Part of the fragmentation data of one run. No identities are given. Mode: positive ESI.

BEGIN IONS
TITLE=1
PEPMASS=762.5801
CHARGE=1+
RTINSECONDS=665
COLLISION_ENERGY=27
86.0960 4
184.0722 100
185.0757 45
186.0765 45
187.0800 10
END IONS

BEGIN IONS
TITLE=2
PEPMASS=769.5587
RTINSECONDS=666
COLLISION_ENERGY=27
86.0961 7
146.9809 17
184.0722 100
575.4993 6
597.4819 20
628.5342 43
721.4727 7
END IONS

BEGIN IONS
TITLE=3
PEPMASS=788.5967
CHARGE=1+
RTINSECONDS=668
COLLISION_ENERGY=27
86.0960 4
184.0721 100
185.0757 41
186.0764 42
187.0799 9
603.5307 38
END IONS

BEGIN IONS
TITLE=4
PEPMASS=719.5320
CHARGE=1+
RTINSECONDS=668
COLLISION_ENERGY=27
81.0695 5
95.0851 6
184.0722 67
576.5031 24
577.5065 17
578.5094 100
END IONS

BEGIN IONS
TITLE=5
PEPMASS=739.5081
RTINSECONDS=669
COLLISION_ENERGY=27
120.9654 39
148.8279 5
148.8394 6
148.8507 6
164.0074 81
556.4987 4
576.5032 46
597.4824 9
598.4849 100
696.4617 27
739.5052 16
END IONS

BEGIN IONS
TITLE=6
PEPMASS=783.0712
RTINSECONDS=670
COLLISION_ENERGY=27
184.0723 100
END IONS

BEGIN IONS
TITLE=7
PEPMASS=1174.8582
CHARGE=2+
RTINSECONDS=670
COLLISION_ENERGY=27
86.0960 6
146.9809 11
184.0721 100
597.4807 8
623.4970 16
721.4738 7
747.4885 14
748.4933 5
758.5649 7
780.5469 15
784.5802 15
785.5845 5
806.5617 24
807.5652 9
END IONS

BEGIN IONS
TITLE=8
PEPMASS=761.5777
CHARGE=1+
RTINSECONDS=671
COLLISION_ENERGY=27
184.0724 100
185.0757 35
186.0765 26
END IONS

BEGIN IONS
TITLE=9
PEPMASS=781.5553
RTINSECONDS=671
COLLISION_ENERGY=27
86.0960 18
146.9809 71
184.0722 34
575.4999 4
576.5034 28
597.4821 18
598.4850 100
721.4741 4
722.4771 34
781.5502 24
END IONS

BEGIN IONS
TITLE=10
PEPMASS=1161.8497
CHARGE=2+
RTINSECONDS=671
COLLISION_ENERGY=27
86.0960 5
146.9808 12
184.0721 100
597.4814 14
598.4844 4
623.4971 6
721.4733 13
722.4783 4
747.4888 7
758.5641 13
780.5467 25
781.5497 7
784.5821 5
806.5616 12
END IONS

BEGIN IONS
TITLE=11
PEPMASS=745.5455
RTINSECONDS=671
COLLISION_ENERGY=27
184.0722 100
604.5251 9
END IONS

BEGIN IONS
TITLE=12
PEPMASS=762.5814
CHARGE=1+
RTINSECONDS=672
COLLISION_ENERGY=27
86.0960 4
184.0722 100
185.0757 44
186.0765 45
187.0799 10
END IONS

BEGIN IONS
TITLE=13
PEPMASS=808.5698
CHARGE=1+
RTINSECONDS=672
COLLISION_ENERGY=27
86.0960 9
146.9809 25
184.0722 100
603.5216 9
623.4968 4
624.5005 11
625.5037 33
749.4952 11
808.5694 9
END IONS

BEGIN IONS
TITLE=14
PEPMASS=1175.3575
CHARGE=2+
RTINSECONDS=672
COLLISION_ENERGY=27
86.0961 7
146.9809 11
184.0722 100
185.0757 6
597.4813 6
623.4972 13
624.5006 8
747.4891 12
748.4917 8
780.5472 11
784.5802 9
785.5841 7
806.5622 19
807.5656 12
END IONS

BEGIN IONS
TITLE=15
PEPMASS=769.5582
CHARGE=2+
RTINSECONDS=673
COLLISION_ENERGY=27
86.0961 4
146.9810 10
184.0723 94
575.5008 5
597.4822 21
627.5311 5
628.5345 100
721.4736 17
758.5659 9
780.5469 20
END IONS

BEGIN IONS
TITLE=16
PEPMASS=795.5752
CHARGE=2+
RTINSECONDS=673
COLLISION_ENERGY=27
86.0960 6
146.9809 12
184.0722 100
601.5152 5
623.4973 27
624.5004 5
747.4893 19
784.5802 11
806.5623 26
807.5668 5
END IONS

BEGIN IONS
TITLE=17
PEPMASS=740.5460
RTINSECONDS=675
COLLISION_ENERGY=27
81.0695 7
95.0851 7
109.1007 4
133.1004 27
263.2350 6
599.4995 100
END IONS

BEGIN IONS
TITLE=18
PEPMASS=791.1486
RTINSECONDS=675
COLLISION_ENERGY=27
95.0850 7
148.8354 5
148.8484 6
149.1312 7
184.0721 33
185.0757 13
186.0764 16
187.0798 7
197.0796 100
198.0831 5
502.3251 8
604.5388 5
605.5361 15
606.5430 5
END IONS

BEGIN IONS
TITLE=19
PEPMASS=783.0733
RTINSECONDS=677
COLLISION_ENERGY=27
184.0724 100
END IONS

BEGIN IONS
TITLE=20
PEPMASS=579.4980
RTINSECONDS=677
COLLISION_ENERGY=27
81.0695 40
95.0851 53
97.1007 48
99.0800 39
109.1005 29
123.1161 26
125.0955 62
133.1006 25
151.1109 50
161.1316 67
179.1422 35
189.1108 47
277.2145 100
279.2298 49
END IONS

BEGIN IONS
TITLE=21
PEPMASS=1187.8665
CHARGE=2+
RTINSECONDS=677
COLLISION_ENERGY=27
86.0961 7
146.9809 10
184.0721 100
623.4973 24
624.5009 7
747.4890 21
748.4930 6
784.5795 19
785.5826 5
806.5618 37
807.5651 12
END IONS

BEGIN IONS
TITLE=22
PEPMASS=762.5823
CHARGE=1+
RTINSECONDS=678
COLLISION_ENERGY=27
86.0960 5
184.0721 100
185.0756 44
186.0764 45
187.0799 10
END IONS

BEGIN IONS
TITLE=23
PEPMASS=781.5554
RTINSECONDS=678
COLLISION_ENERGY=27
86.0960 18
146.9809 79
184.0721 33
575.4998 5
576.5033 27
597.4815 18
598.4849 100
721.4750 4
722.4771 37
781.5498 26
END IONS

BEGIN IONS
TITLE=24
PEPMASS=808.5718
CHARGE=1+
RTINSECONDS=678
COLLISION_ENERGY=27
86.0960 7
146.9809 16
184.0722 100
603.5220 5
624.5009 6
625.5040 20
749.4954 6
808.5707 6
END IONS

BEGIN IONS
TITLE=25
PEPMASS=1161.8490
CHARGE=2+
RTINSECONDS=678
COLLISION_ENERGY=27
86.0960 7
146.9809 11
173.4972 9
184.0722 100
597.4819 13
623.4962 9
721.4739 16
747.4899 7
758.5653 14
780.5468 27
781.5492 8
784.5793 7
806.5605 13
807.5649 4
END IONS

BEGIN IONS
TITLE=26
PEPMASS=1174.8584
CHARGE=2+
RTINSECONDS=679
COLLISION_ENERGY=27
86.0960 7
146.9809 10
184.0721 100
597.4810 8
623.4970 16
624.5001 5
721.4728 7
747.4883 14
758.5650 7
780.5463 13
784.5798 13
785.5829 5
806.5621 23
807.5660 8
END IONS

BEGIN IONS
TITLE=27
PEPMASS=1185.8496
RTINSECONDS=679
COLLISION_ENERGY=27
86.0960 28
146.9809 99
184.0721 12
597.4811 50
598.4849 16
601.5158 21
623.4971 100
624.5007 26
721.4736 25
747.4886 50
748.4906 16
780.5463 27
806.5617 41
807.5662 19
END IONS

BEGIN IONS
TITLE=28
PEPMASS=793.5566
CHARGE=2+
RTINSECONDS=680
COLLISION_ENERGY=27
86.0960 23
146.9808 90
575.5000 22
597.4813 99
598.4848 16
601.5162 20
604.5342 19
623.4971 100
624.4993 15
721.4734 64
747.4890 62
780.5467 80
781.5507 16
806.5616 75
END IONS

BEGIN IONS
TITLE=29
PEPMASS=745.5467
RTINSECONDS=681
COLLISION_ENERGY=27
184.0722 100
604.5253 10
END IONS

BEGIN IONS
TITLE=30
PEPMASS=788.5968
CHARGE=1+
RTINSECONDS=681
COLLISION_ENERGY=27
86.0961 4
184.0722 100
185.0757 43
186.0766 40
187.0799 10
603.5311 24
END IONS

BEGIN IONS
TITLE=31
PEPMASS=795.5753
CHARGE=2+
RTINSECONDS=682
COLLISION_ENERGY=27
86.0960 6
146.9809 12
184.0722 100
601.5155 4
623.4971 27
624.5004 4
747.4890 17
784.5804 11
806.5621 22
807.5657 4
END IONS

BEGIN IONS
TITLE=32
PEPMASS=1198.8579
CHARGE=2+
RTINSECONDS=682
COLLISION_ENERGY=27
86.0961 13
146.9809 22
173.4952 7
173.5049 8
601.5167 10
623.4969 72
624.5002 22
747.4885 59
748.4929 21
806.5621 100
807.5650 32
END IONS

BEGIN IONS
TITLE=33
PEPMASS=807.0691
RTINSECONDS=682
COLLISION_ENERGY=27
86.0960 17
146.9809 69
601.5155 23
602.5189 5
623.4973 100
624.5007 20
747.4891 29
748.4926 7
END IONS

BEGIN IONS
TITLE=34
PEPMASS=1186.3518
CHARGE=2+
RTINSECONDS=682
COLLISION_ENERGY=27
86.0960 25
146.9809 57
173.4986 20
184.0723 20
597.4824 41
623.4971 83
624.4996 43
721.4738 35
747.4893 68
748.4931 41
780.5466 57
781.5499 30
806.5619 100
807.5657 68
END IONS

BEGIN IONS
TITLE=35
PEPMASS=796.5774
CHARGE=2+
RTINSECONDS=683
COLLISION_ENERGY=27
86.0960 6
146.9809 11
184.0721 100
185.0756 7
623.4969 16
624.5002 13
737.4449 5
747.4886 8
748.4922 9
784.5803 5
785.5833 6
806.5620 10
807.5654 14
END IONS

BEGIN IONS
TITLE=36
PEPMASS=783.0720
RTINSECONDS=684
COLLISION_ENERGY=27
184.0723 100
END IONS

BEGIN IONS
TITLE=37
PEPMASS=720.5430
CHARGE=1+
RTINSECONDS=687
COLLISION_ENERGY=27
95.0851 4
184.0721 21
577.5156 10
578.5188 13
579.5219 100
END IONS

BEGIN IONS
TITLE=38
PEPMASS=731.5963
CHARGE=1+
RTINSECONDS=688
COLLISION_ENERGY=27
184.0722 100
185.0756 25
186.0764 10
590.5184 19
END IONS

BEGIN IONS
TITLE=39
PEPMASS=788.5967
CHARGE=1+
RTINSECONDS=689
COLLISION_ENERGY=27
86.0960 4
184.0722 100
185.0757 38
186.0765 36
187.0798 8
603.5308 27
END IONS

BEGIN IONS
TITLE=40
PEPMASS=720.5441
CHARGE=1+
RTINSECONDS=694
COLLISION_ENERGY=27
95.0851 4
184.0722 38
185.0757 5
577.5155 9
578.5186 13
579.5216 100
END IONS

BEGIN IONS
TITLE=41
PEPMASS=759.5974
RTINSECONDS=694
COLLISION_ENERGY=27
184.0724 100
185.0755 13
END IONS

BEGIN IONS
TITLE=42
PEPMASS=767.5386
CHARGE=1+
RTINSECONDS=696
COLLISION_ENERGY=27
120.9655 42
164.0073 89
165.0107 5
604.5343 46
625.5126 8
626.5162 100
644.5261 4
724.4924 29
767.5336 19
END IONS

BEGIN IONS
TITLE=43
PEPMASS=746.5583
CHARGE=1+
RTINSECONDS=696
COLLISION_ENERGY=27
95.0851 5
184.0722 43
603.5311 9
604.5344 12
605.5376 100
END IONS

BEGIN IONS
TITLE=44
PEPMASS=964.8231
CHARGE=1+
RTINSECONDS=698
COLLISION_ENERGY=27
165.0902 6
207.1006 100
208.1036 46
209.1059 8
432.3896 4
473.3966 22
474.3999 41
475.4030 22
END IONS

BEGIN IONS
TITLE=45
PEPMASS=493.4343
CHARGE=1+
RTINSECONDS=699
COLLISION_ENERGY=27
97.1008 4
111.1163 4
165.0901 5
166.0934 6
207.1005 47
208.1038 97
209.1058 100
210.1083 33
434.3955 12
476.4057 21
END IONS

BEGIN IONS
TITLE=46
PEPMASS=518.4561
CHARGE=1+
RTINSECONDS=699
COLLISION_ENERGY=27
206.1890 100
207.1002 27
234.2201 15
500.4794 5
END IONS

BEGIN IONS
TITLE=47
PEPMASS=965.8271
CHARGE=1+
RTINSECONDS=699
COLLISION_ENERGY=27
165.0900 7
207.1004 100
208.1037 68
209.1059 22
432.3893 5
473.3961 15
474.3994 38
475.4026 37
476.4057 14
END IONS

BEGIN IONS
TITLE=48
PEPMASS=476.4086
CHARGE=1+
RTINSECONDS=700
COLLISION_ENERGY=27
83.0852 5
97.1007 6
98.1040 5
111.1163 5
149.0951 5
150.0985 6
165.0900 11
166.0933 15
167.0955 7
207.1003 49
208.1036 100
209.1059 97
210.1083 37
434.3954 10
END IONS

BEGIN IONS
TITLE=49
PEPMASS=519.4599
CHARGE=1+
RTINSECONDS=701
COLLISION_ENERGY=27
206.1890 100
207.0998 39
207.1923 72
208.1034 18
209.8907 6
235.2230 7
235.8558 6
407.8260 6
432.3909 7
435.4861 6
472.6566 8
END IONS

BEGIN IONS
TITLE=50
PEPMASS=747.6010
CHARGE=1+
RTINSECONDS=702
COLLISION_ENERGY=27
184.0722 100
604.5347 5
605.5378 4
606.5406 22
END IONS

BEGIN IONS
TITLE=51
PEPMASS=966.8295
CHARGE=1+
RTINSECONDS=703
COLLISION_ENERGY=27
165.0898 8
166.0934 4
207.1003 100
208.1036 93
209.1058 46
210.1081 11
432.3893 5
433.3919 4
473.3960 9
474.3992 35
475.4025 47
476.4054 34
477.4083 8
END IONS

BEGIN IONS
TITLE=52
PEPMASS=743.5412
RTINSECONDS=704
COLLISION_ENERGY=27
81.0695 5
95.0851 6
184.0722 31
601.5156 7
602.5187 100
603.5311 13
END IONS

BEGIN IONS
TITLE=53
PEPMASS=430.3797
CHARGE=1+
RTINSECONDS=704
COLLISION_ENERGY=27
148.8246 11
148.8363 10
148.8449 16
148.8558 16
148.9696 9
163.1106 10
164.0822 20
165.0900 90
166.0933 26
205.1203 12
245.0316 9
245.9687 9
428.4794 9
430.3760 100
END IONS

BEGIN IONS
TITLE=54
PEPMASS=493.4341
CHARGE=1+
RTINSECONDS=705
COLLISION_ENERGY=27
97.1008 4
111.1164 4
165.0901 4
166.0935 6
207.1005 50
208.1038 100
209.1059 100
210.1084 34
434.3956 12
476.4058 23
END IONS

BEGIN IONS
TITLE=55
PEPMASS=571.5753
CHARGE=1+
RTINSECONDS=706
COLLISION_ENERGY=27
99.0548 2
284.2653 3
284.2928 3
285.2684 3
285.2961 8
286.2995 6
287.3024 2
312.2959 4
313.2986 5
313.3270 4
314.3018 3
314.3304 4
553.5349 8
571.5724 100
END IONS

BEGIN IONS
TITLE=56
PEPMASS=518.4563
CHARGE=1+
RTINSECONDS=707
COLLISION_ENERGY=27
206.1891 100
207.1003 60
234.2203 14
473.3973 8
500.4794 4
END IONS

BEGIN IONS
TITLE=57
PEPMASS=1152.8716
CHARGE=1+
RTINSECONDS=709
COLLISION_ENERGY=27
439.2008 4
495.2632 35
551.3256 77
607.3881 100
663.4503 67
END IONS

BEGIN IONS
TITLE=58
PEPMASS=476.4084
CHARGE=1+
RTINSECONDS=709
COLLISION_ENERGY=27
83.0852 6
97.1007 7
98.1040 4
111.1162 6
112.1197 4
150.0987 6
165.0900 11
166.0934 14
167.0959 8
207.1003 51
208.1036 100
209.1059 92
210.1084 33
434.3953 9
END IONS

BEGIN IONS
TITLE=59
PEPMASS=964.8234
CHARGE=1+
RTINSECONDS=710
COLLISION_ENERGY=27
165.0900 7
207.1003 100
208.1036 46
209.1060 8
432.3892 4
473.3960 20
474.3994 40
475.4026 22
END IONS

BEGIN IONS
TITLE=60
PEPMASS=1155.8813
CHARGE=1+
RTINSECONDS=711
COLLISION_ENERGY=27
495.2628 18
496.2661 39
497.2692 28
551.3251 32
552.3286 80
553.3316 72
554.3345 25
607.3875 33
608.3907 94
609.3940 100
610.3971 42
664.4532 57
665.4563 79
666.4596 38
END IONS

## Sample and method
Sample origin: Helicoverpa armigera
MS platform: Thermo Fusion Tribrid Orbitrap
Treatment: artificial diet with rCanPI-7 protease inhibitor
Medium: artificial diet
Material: whole larvae
Method: positive mode
Time: mid response (12-24 h)
Sample: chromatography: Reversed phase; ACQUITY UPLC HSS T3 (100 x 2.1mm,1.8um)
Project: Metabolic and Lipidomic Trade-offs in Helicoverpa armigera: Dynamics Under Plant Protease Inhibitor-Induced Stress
